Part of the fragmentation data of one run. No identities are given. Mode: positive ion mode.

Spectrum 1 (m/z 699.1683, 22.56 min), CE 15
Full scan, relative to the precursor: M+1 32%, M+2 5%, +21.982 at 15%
149.024 / 1000, 699.172 / 747, 193.049 / 594, 385.084 / 418, 577.128 / 313,
193.053 / 260, 309.136 / 248, 191.038 / 228, 562.348 / 203, 195.055 / 199

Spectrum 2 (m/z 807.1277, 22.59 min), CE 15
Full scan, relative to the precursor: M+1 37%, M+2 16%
807.127 / 1000, 259.924 / 39, 149.025 / 36, 458.240 / 20, 193.050 / 17,
234.283 / 15, 511.962 / 15, 801.738 / 13, 547.557 / 13, 786.196 / 13

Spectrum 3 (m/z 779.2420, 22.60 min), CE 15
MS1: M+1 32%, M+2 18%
779.248 / 1000, 149.022 / 85, 723.476 / 79, 726.691 / 76, 502.546 / 67,
341.063 / 60, 683.770 / 50, 281.103 / 48, 751.561 / 47, 207.066 / 46

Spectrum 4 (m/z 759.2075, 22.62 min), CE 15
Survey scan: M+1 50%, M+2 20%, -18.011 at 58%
281.051 / 1000, 149.024 / 740, 741.285 / 571, 193.050 / 490, 341.018 / 485,
221.084 / 406, 301.141 / 371, 283.048 / 337, 282.049 / 290, 341.065 / 264

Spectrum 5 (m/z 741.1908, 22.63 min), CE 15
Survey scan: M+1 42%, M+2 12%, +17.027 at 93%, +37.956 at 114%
149.023 / 1000, 193.048 / 659, 741.190 / 538, 121.029 / 255, 301.139 / 239,
257.116 / 220, 109.102 / 180, 724.280 / 151, 194.053 / 142, 341.068 / 141

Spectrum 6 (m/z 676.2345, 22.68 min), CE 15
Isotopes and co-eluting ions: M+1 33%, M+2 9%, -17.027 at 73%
149.023 / 1000, 659.208 / 863, 193.049 / 785, 385.090 / 502, 341.064 / 402,
660.213 / 385, 301.143 / 292, 533.105 / 144, 257.117 / 138, 121.028 / 122

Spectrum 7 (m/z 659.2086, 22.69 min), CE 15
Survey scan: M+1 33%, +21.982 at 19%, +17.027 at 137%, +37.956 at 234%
149.024 / 1000, 193.049 / 721, 659.212 / 462, 341.065 / 198, 121.028 / 127,
257.116 / 93, 150.027 / 77, 385.093 / 71, 385.086 / 54, 301.141 / 53

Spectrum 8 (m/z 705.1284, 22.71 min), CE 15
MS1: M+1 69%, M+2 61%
705.128 / 1000, 149.024 / 184, 193.051 / 130, 237.075 / 82, 385.090 / 48,
578.140 / 39, 578.125 / 37, 150.025 / 36, 107.086 / 32, 341.060 / 30

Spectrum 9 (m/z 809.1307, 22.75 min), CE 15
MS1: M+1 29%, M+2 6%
809.120 / 1000, 809.143 / 821, 149.021 / 359, 193.051 / 345, 237.074 / 297,
385.092 / 191, 194.054 / 116, 536.475 / 116, 576.360 / 109, 552.500 / 107

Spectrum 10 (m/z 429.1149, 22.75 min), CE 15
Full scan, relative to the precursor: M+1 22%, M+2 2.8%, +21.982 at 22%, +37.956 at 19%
149.023 / 1000, 193.049 / 753, 429.116 / 423, 385.091 / 385, 341.064 / 375,
121.028 / 213, 237.074 / 209, 342.068 / 104, 386.094 / 96, 194.052 / 82

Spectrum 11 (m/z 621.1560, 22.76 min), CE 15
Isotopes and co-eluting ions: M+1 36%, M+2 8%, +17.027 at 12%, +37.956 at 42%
149.023 / 1000, 621.156 / 970, 193.049 / 844, 577.132 / 477, 121.028 / 207,
237.075 / 195, 578.137 / 181, 385.093 / 180, 341.064 / 174, 578.125 / 129

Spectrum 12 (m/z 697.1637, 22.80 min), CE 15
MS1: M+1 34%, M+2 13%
697.167 / 1000, 311.293 / 131, 312.299 / 78, 524.502 / 78, 531.680 / 57,
193.045 / 56, 340.663 / 51, 149.126 / 49, 320.390 / 49, 516.705 / 49

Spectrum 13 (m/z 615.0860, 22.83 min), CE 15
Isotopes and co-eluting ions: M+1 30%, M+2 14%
150.046 / 1000, 359.059 / 815, 268.994 / 747, 197.903 / 711, 270.006 / 684,
112.895 / 605, 328.967 / 579, 388.944 / 566, 494.193 / 513, 359.070 / 473

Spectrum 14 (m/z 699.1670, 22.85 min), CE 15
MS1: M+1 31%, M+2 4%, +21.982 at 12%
193.050 / 1000, 149.024 / 984, 699.164 / 896, 429.122 / 592, 237.074 / 580,
121.031 / 504, 385.093 / 469, 577.127 / 416, 123.941 / 339, 561.371 / 323

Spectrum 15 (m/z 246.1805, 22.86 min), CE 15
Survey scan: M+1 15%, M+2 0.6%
117.102 / 1000, 100.077 / 771, 246.178 / 179, 150.105 / 93, 218.092 / 81,
192.981 / 79, 191.021 / 74, 118.086 / 72, 207.031 / 70, 117.155 / 65

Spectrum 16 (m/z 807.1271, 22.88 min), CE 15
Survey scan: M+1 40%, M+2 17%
807.126 / 1000, 722.901 / 21, 730.343 / 19, 695.126 / 16, 193.053 / 15,
423.652 / 15, 721.197 / 14, 588.382 / 14, 149.024 / 13, 495.262 / 13

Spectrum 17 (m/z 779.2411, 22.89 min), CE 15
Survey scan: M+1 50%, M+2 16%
779.239 / 1000, 237.077 / 58, 207.068 / 46, 637.738 / 44, 110.099 / 37,
319.292 / 33, 667.451 / 33, 478.771 / 32, 511.201 / 31, 705.308 / 30

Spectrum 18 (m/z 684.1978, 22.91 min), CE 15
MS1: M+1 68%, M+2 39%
341.017 / 1000, 221.084 / 443, 429.089 / 391, 207.032 / 292, 342.015 / 273,
355.068 / 273, 266.998 / 259, 430.088 / 242, 147.067 / 216, 281.050 / 201

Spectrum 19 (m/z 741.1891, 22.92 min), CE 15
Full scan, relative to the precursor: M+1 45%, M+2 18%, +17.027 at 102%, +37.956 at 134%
193.049 / 1000, 149.023 / 932, 741.195 / 582, 341.059 / 329, 237.075 / 312,
257.115 / 204, 109.102 / 181, 194.052 / 156, 150.024 / 151, 121.030 / 119

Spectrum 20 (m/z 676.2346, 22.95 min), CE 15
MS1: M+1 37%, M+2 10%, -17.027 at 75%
659.207 / 1000, 149.023 / 867, 193.049 / 812, 385.090 / 460, 301.141 / 394,
341.064 / 363, 660.210 / 320, 109.101 / 187, 641.195 / 172, 257.117 / 158

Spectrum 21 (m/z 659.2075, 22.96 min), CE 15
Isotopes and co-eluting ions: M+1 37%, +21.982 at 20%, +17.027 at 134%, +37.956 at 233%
149.023 / 1000, 193.049 / 895, 659.210 / 810, 341.063 / 230, 121.028 / 225,
385.089 / 160, 257.114 / 117, 301.140 / 116, 109.101 / 105, 194.054 / 96

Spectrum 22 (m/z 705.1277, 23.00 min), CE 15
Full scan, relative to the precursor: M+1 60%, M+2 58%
705.129 / 1000, 149.024 / 113, 193.049 / 112, 237.075 / 87, 150.027 / 46,
578.137 / 45, 511.186 / 32, 207.062 / 27, 481.187 / 24, 207.066 / 23

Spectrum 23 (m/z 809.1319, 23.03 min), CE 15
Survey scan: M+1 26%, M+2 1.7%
809.125 / 1000, 809.142 / 620, 193.047 / 190, 807.136 / 143, 385.102 / 118,
753.701 / 96, 807.122 / 90, 641.174 / 85, 482.576 / 82, 237.069 / 76

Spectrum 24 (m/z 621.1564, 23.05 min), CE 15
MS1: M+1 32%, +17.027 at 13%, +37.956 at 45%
149.023 / 1000, 621.157 / 887, 193.049 / 729, 577.131 / 461, 385.090 / 219,
121.029 / 218, 341.065 / 123, 578.127 / 118, 578.139 / 99, 150.027 / 84

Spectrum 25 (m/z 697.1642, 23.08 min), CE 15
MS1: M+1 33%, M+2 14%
697.163 / 1000, 311.290 / 102, 421.513 / 95, 258.182 / 90, 254.168 / 87,
621.156 / 86, 378.974 / 80, 655.448 / 80, 414.291 / 77, 410.872 / 73

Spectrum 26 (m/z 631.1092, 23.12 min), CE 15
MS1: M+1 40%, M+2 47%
631.108 / 1000, 207.066 / 146, 494.183 / 95, 193.053 / 79, 121.029 / 64,
264.869 / 62, 499.151 / 61, 521.466 / 53, 385.082 / 52, 536.151 / 50

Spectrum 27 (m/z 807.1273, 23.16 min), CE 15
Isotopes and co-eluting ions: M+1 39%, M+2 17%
807.127 / 1000, 132.085 / 35, 149.022 / 26, 714.302 / 23, 352.913 / 22,
237.073 / 20, 112.895 / 19, 282.273 / 18, 561.417 / 17, 177.053 / 17

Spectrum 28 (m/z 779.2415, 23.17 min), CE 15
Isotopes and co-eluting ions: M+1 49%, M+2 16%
779.242 / 1000, 207.066 / 83, 193.050 / 49, 120.161 / 43, 301.141 / 42,
176.875 / 41, 666.304 / 40, 767.413 / 39, 755.063 / 38, 441.653 / 36

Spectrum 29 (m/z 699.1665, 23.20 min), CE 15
193.048 / 1000, 149.023 / 661, 237.074 / 582, 577.127 / 410, 699.160 / 324,
385.087 / 262, 577.142 / 193, 341.060 / 191, 561.368 / 178, 109.096 / 164

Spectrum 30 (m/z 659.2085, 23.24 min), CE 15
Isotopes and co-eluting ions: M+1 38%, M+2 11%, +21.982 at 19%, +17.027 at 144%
149.023 / 1000, 659.209 / 776, 193.049 / 665, 341.065 / 280, 121.028 / 182,
109.101 / 135, 385.091 / 118, 150.026 / 89, 533.111 / 72, 301.143 / 71

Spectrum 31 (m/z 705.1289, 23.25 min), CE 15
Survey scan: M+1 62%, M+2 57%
705.129 / 1000, 149.024 / 127, 193.049 / 81, 194.053 / 55, 237.075 / 46,
207.063 / 33, 341.067 / 32, 341.059 / 29, 385.089 / 26, 276.132 / 22

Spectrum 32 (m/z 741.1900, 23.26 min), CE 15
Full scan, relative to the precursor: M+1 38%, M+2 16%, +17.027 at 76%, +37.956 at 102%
149.023 / 1000, 193.048 / 799, 741.193 / 326, 121.029 / 241, 109.101 / 207,
237.077 / 175, 341.061 / 118, 194.049 / 113, 150.027 / 107, 682.201 / 100

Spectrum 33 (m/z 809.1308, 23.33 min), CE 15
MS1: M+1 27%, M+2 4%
809.137 / 1000, 149.026 / 126, 807.119 / 112, 193.051 / 94, 385.091 / 80,
619.621 / 67, 807.145 / 64, 295.753 / 54, 297.079 / 53, 621.140 / 53

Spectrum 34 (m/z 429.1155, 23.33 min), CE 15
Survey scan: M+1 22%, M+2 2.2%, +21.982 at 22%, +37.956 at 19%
149.023 / 1000, 193.049 / 912, 385.088 / 589, 341.066 / 490, 429.117 / 464,
237.075 / 349, 121.029 / 261, 311.296 / 134, 313.068 / 84, 194.055 / 67

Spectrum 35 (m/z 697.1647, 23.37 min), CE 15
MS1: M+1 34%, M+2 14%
697.162 / 1000, 193.047 / 127, 311.291 / 81, 382.940 / 77, 591.410 / 73,
529.627 / 68, 408.407 / 65, 508.896 / 65, 112.897 / 64, 194.182 / 63

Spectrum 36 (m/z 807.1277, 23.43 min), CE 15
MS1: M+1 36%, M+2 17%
807.128 / 1000, 149.025 / 24, 121.030 / 16, 581.699 / 14, 149.021 / 14,
112.896 / 13, 300.693 / 13, 450.348 / 12, 488.472 / 12, 506.313 / 11

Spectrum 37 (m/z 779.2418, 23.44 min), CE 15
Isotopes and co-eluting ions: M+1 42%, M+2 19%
779.241 / 1000, 193.047 / 59, 752.160 / 41, 592.412 / 31, 192.890 / 30,
659.200 / 27, 207.070 / 27, 764.892 / 26, 283.231 / 25, 608.660 / 24

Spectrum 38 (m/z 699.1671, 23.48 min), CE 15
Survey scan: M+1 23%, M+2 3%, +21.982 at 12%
149.024 / 1000, 193.048 / 760, 237.075 / 679, 112.896 / 396, 699.163 / 251,
429.119 / 237, 577.135 / 219, 109.101 / 216, 121.029 / 212, 578.131 / 198

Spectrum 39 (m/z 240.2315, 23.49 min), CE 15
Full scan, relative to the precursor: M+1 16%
240.229 / 1000, 140.148 / 682, 198.161 / 485, 173.113 / 472, 207.144 / 432,
192.999 / 367, 194.191 / 367, 110.097 / 341, 119.086 / 328, 226.126 / 288

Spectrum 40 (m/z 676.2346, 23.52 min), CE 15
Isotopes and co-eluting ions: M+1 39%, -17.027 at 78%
659.208 / 1000, 193.050 / 958, 149.023 / 890, 385.090 / 477, 341.065 / 404,
301.143 / 353, 660.207 / 278, 533.103 / 190, 660.223 / 156, 121.029 / 155

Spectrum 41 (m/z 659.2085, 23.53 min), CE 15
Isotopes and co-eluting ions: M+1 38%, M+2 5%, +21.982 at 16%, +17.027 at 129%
149.024 / 1000, 659.209 / 738, 193.050 / 571, 341.064 / 297, 121.029 / 190,
109.101 / 102, 150.026 / 95, 301.144 / 74, 237.072 / 69, 493.179 / 63

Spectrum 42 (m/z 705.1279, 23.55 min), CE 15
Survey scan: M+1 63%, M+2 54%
705.129 / 1000, 193.049 / 98, 149.026 / 83, 207.063 / 44, 194.056 / 38,
341.071 / 27, 237.080 / 24, 578.135 / 21, 319.160 / 19, 149.018 / 18

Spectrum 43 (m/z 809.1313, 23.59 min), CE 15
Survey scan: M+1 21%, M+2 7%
809.131 / 1000, 807.125 / 270, 237.076 / 140, 193.053 / 132, 149.018 / 79,
517.425 / 68, 786.839 / 63, 464.034 / 56, 583.794 / 53, 572.677 / 52

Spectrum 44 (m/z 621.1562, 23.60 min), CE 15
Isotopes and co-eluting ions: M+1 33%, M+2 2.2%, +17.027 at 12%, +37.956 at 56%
149.023 / 1000, 621.159 / 871, 193.049 / 714, 577.131 / 409, 121.029 / 185,
385.086 / 185, 237.075 / 132, 578.136 / 108, 150.027 / 87, 341.063 / 75

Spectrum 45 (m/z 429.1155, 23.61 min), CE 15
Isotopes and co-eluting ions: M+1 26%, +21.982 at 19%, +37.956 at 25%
149.023 / 1000, 193.049 / 851, 429.115 / 457, 385.090 / 451, 341.063 / 378,
237.075 / 246, 121.029 / 157, 194.053 / 142, 342.071 / 67, 313.071 / 52

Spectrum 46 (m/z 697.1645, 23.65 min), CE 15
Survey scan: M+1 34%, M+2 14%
697.166 / 1000, 312.296 / 87, 311.289 / 69, 561.373 / 66, 506.074 / 56,
573.084 / 51, 193.049 / 48, 358.354 / 45, 538.753 / 43, 611.889 / 43

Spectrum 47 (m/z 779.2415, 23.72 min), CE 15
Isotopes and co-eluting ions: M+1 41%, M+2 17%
779.250 / 1000, 207.065 / 68, 722.671 / 55, 552.343 / 52, 222.235 / 41,
244.812 / 39, 661.567 / 39, 707.008 / 38, 711.186 / 38, 193.050 / 35

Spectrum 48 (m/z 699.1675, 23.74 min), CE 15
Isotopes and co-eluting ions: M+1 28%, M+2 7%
193.051 / 1000, 577.127 / 927, 699.162 / 625, 149.025 / 613, 193.044 / 525,
149.021 / 507, 123.940 / 377, 493.178 / 355, 341.066 / 331, 578.124 / 305

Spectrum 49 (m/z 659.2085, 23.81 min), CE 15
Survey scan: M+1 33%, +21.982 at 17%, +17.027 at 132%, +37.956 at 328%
149.023 / 1000, 659.207 / 570, 193.048 / 499, 121.027 / 244, 341.062 / 239,
385.090 / 167, 257.117 / 91, 109.101 / 86, 237.073 / 82, 150.027 / 75

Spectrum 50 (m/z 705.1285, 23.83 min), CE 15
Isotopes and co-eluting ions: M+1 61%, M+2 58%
705.126 / 1000, 149.023 / 150, 193.049 / 74, 237.072 / 51, 121.026 / 47,
578.132 / 42, 163.039 / 37, 481.179 / 31, 194.051 / 29, 207.064 / 27

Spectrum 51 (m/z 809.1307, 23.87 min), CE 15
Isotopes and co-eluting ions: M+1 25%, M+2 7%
809.142 / 1000, 809.124 / 586, 193.048 / 263, 149.024 / 157, 807.116 / 112,
807.135 / 111, 777.224 / 96, 104.026 / 88, 237.075 / 74, 680.430 / 72

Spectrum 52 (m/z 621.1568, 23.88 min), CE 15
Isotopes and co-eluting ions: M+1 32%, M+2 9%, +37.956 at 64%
621.157 / 1000, 149.023 / 962, 193.050 / 938, 577.130 / 544, 578.132 / 212,
121.028 / 181, 237.075 / 161, 341.066 / 159, 385.090 / 146, 325.070 / 111

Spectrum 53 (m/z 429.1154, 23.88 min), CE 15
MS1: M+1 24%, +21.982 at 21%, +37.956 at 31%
149.023 / 1000, 193.049 / 787, 429.116 / 654, 385.089 / 566, 341.067 / 351,
237.076 / 350, 341.059 / 338, 121.028 / 266, 150.028 / 108, 311.293 / 108

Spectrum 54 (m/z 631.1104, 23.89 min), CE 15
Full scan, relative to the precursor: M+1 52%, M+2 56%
631.103 / 1000, 207.067 / 121, 275.169 / 85, 492.309 / 81, 429.112 / 78,
250.794 / 66, 237.074 / 64, 156.997 / 63, 398.811 / 59, 542.211 / 59

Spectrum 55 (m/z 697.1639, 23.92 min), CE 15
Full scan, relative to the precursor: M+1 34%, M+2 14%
697.163 / 1000, 311.294 / 218, 688.363 / 88, 339.164 / 81, 653.552 / 60,
181.097 / 59, 318.126 / 58, 435.232 / 56, 193.159 / 54, 561.364 / 53

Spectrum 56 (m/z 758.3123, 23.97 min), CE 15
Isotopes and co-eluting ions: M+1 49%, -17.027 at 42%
281.050 / 1000, 193.049 / 653, 149.024 / 561, 741.281 / 442, 301.142 / 406,
341.015 / 299, 282.053 / 281, 221.084 / 263, 147.066 / 239, 467.170 / 221

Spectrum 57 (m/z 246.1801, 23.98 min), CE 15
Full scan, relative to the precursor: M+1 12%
117.103 / 1000, 100.076 / 507, 246.181 / 366, 101.077 / 122, 191.003 / 79,
169.096 / 76, 118.106 / 64, 146.095 / 49, 140.056 / 48, 204.084 / 48

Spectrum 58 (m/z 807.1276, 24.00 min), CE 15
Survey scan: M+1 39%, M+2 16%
807.128 / 1000, 149.022 / 23, 366.252 / 19, 341.059 / 17, 678.872 / 13,
237.073 / 13, 797.423 / 13, 307.994 / 12, 168.075 / 11, 109.103 / 11

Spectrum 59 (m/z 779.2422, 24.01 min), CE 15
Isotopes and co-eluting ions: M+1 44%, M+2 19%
779.239 / 1000, 237.074 / 49, 776.481 / 23, 112.899 / 22, 726.648 / 20,
509.449 / 20, 293.680 / 19, 486.884 / 19, 565.347 / 19, 207.066 / 18

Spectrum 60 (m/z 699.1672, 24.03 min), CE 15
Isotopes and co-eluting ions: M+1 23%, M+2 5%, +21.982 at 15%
149.022 / 1000, 193.048 / 649, 699.160 / 390, 577.132 / 361, 444.298 / 338,
121.027 / 291, 237.073 / 286, 615.086 / 259, 149.028 / 251, 109.101 / 217

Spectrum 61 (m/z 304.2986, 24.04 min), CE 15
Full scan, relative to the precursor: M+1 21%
304.297 / 1000, 212.235 / 958, 250.964 / 109, 272.162 / 99, 213.241 / 98,
262.185 / 90, 244.172 / 65, 213.236 / 65, 213.117 / 61, 112.112 / 58

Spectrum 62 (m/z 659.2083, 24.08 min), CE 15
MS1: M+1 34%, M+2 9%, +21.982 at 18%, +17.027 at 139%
149.024 / 1000, 193.049 / 805, 659.210 / 524, 341.063 / 302, 121.029 / 175,
385.086 / 123, 109.101 / 95, 194.050 / 75, 533.098 / 62, 533.110 / 57

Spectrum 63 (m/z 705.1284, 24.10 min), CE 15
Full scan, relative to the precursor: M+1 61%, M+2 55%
705.129 / 1000, 149.025 / 126, 193.048 / 71, 207.066 / 68, 237.075 / 48,
577.128 / 34, 578.140 / 33, 112.896 / 25, 577.143 / 19, 121.029 / 18

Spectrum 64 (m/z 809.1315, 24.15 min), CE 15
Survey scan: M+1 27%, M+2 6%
809.131 / 1000, 807.126 / 121, 237.076 / 90, 193.050 / 86, 149.023 / 50,
601.115 / 35, 558.070 / 32, 484.651 / 30, 107.984 / 28, 423.339 / 26

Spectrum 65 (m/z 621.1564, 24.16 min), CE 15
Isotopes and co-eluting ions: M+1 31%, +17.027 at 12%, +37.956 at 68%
149.023 / 1000, 621.158 / 824, 193.050 / 552, 577.131 / 425, 385.089 / 248,
121.028 / 233, 341.065 / 209, 193.045 / 173, 237.075 / 151, 578.135 / 133

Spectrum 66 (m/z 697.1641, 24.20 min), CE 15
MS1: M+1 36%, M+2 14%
697.165 / 1000, 311.292 / 140, 149.023 / 60, 561.392 / 60, 628.436 / 40,
145.885 / 39, 419.322 / 39, 556.141 / 37, 385.093 / 36, 560.958 / 34

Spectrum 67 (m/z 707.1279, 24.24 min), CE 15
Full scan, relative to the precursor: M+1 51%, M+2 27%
707.125 / 1000, 163.040 / 111, 193.048 / 80, 149.026 / 72, 237.074 / 65,
193.053 / 54, 237.083 / 50, 367.111 / 44, 207.070 / 37, 238.077 / 34

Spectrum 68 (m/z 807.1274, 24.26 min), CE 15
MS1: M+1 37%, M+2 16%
807.126 / 1000, 149.023 / 15, 426.062 / 12, 507.983 / 12, 323.135 / 12,
523.464 / 12, 526.632 / 11, 516.532 / 11, 570.792 / 11, 577.125 / 11

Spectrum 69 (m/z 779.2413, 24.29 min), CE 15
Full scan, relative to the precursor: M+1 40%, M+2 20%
779.243 / 1000, 385.091 / 46, 561.759 / 37, 193.046 / 34, 121.102 / 31,
681.190 / 31, 570.872 / 29, 697.155 / 29, 718.867 / 28, 499.162 / 27

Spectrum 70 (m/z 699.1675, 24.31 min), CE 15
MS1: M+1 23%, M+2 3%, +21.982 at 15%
577.130 / 1000, 699.161 / 921, 193.050 / 901, 149.023 / 876, 341.065 / 497,
149.028 / 202, 385.090 / 200, 121.029 / 186, 123.940 / 173, 511.188 / 173

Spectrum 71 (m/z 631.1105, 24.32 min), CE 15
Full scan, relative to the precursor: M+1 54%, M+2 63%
631.110 / 1000, 149.059 / 60, 149.022 / 56, 168.146 / 37, 547.086 / 36,
162.090 / 32, 208.069 / 32, 192.065 / 29, 607.128 / 27, 336.181 / 26

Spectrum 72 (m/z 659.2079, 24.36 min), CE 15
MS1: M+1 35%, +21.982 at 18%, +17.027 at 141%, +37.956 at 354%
149.023 / 1000, 659.208 / 586, 193.049 / 512, 341.062 / 163, 121.028 / 159,
385.091 / 128, 341.070 / 109, 533.100 / 104, 194.052 / 102, 109.100 / 71

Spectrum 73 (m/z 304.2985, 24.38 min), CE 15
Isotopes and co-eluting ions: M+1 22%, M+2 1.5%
212.236 / 1000, 304.297 / 779, 213.240 / 219, 250.971 / 78, 253.740 / 70,
262.181 / 59, 201.101 / 58, 214.121 / 57, 174.094 / 53, 266.998 / 49

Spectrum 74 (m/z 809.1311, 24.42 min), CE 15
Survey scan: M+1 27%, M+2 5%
809.129 / 1000, 807.132 / 186, 112.896 / 132, 237.077 / 105, 193.048 / 102,
492.408 / 99, 616.952 / 78, 245.308 / 69, 807.109 / 66, 270.825 / 62

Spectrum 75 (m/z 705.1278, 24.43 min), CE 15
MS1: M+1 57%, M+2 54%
705.130 / 1000, 193.048 / 124, 149.022 / 117, 237.075 / 58, 237.082 / 44,
207.063 / 35, 447.999 / 35, 163.040 / 33, 578.132 / 30, 112.895 / 24

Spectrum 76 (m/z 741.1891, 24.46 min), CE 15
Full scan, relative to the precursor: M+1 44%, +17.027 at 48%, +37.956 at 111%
193.050 / 1000, 149.023 / 987, 121.028 / 428, 741.194 / 424, 109.101 / 232,
341.062 / 206, 237.075 / 194, 301.145 / 171, 257.114 / 148, 150.026 / 120

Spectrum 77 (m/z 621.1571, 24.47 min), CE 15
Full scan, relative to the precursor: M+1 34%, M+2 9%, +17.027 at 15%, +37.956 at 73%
621.157 / 1000, 149.023 / 975, 193.050 / 731, 577.131 / 448, 121.029 / 151,
237.077 / 143, 578.133 / 127, 385.090 / 112, 341.069 / 84, 533.099 / 66

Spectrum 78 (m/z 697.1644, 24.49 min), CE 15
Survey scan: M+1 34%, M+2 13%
697.169 / 1000, 697.155 / 941, 311.295 / 646, 249.194 / 157, 314.883 / 144,
525.171 / 135, 578.745 / 133, 486.876 / 116, 577.131 / 114, 184.982 / 112

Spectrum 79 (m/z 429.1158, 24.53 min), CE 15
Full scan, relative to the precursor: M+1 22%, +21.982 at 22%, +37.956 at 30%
149.023 / 1000, 193.049 / 789, 429.116 / 492, 385.088 / 390, 341.063 / 332,
237.075 / 281, 121.029 / 187, 150.028 / 116, 386.094 / 77, 194.052 / 65

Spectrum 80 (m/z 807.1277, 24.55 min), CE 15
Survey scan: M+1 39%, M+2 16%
807.127 / 1000, 758.435 / 26, 135.020 / 20, 193.048 / 13, 309.794 / 13,
786.194 / 11, 537.486 / 11, 293.065 / 11, 169.117 / 11, 356.268 / 10

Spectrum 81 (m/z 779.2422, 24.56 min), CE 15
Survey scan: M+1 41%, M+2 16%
779.240 / 1000, 686.271 / 46, 237.075 / 41, 357.062 / 29, 590.784 / 28,
461.993 / 27, 508.029 / 27, 216.050 / 25, 109.101 / 24, 505.918 / 24

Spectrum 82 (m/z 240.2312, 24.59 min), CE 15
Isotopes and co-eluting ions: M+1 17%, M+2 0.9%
240.233 / 1000, 197.164 / 195, 122.060 / 152, 145.079 / 152, 167.081 / 148,
205.874 / 140, 176.107 / 132, 140.144 / 125, 196.179 / 125, 196.145 / 117

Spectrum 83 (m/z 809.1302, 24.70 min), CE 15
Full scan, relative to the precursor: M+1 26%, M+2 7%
809.134 / 1000, 807.115 / 172, 193.045 / 92, 149.023 / 76, 237.073 / 71,
311.248 / 69, 112.896 / 68, 385.090 / 68, 114.893 / 63, 229.171 / 44

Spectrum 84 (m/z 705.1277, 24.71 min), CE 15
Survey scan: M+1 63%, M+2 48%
705.129 / 1000, 149.023 / 87, 237.076 / 86, 193.049 / 61, 578.128 / 23,
301.140 / 22, 121.027 / 22, 493.185 / 22, 149.028 / 21, 150.025 / 20

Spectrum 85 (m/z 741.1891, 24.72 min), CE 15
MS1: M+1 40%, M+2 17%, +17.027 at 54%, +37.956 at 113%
149.023 / 1000, 741.189 / 644, 193.048 / 564, 237.075 / 248, 112.897 / 232,
121.030 / 177, 341.072 / 163, 499.977 / 137, 673.497 / 135, 495.441 / 126

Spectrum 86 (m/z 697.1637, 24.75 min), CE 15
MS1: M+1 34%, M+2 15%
697.170 / 1000, 697.154 / 499, 311.296 / 97, 112.896 / 89, 149.024 / 78,
542.157 / 65, 178.870 / 63, 194.895 / 61, 217.119 / 60, 144.041 / 58

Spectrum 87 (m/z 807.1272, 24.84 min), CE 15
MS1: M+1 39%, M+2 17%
807.127 / 1000, 600.437 / 16, 237.070 / 14, 139.880 / 12, 247.261 / 12,
669.977 / 12, 793.021 / 11, 109.100 / 11, 400.736 / 11, 577.123 / 11

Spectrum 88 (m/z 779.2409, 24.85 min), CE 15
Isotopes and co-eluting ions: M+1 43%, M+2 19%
779.241 / 1000, 771.742 / 43, 511.195 / 32, 163.039 / 29, 402.298 / 27,
149.022 / 26, 591.059 / 25, 162.091 / 24, 139.917 / 23, 377.408 / 21

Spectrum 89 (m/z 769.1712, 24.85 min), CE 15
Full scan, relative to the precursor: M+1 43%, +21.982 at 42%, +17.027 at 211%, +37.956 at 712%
193.049 / 1000, 769.170 / 547, 149.023 / 538, 121.028 / 111, 194.055 / 76,
341.063 / 73, 385.088 / 56, 341.071 / 45, 150.028 / 43, 194.048 / 25

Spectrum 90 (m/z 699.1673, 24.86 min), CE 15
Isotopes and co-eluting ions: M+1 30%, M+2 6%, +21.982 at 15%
699.163 / 1000, 193.047 / 796, 149.026 / 630, 385.093 / 610, 149.018 / 463,
561.372 / 422, 561.399 / 318, 238.076 / 311, 244.788 / 292, 121.027 / 280

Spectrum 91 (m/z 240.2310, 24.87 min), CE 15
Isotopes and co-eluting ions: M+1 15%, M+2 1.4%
240.230 / 1000, 122.082 / 140, 140.106 / 117, 148.077 / 107, 178.081 / 107,
201.064 / 107, 225.040 / 103, 165.074 / 98, 154.088 / 93, 186.132 / 93

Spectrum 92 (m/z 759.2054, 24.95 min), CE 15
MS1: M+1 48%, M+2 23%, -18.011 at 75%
281.047 / 1000, 741.288 / 818, 193.048 / 608, 341.019 / 480, 281.055 / 479,
149.025 / 396, 221.083 / 395, 301.144 / 333, 147.065 / 314, 341.063 / 307

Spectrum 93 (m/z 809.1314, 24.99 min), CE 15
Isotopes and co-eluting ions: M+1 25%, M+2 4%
809.125 / 1000, 193.049 / 255, 237.075 / 90, 807.140 / 86, 582.858 / 67,
112.894 / 66, 342.114 / 61, 526.164 / 58, 131.087 / 55, 441.285 / 52

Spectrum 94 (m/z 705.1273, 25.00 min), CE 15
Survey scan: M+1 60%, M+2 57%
705.129 / 1000, 193.050 / 101, 149.024 / 86, 237.079 / 35, 194.053 / 35,
207.066 / 26, 163.045 / 21, 237.071 / 21, 385.094 / 19, 150.026 / 18

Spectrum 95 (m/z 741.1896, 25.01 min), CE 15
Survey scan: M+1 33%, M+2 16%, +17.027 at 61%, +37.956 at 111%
149.024 / 1000, 741.191 / 850, 193.048 / 395, 193.053 / 390, 214.146 / 163,
423.142 / 162, 257.117 / 150, 121.027 / 110, 239.106 / 108, 431.147 / 107

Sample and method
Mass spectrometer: Waters SYNAPT G2-S
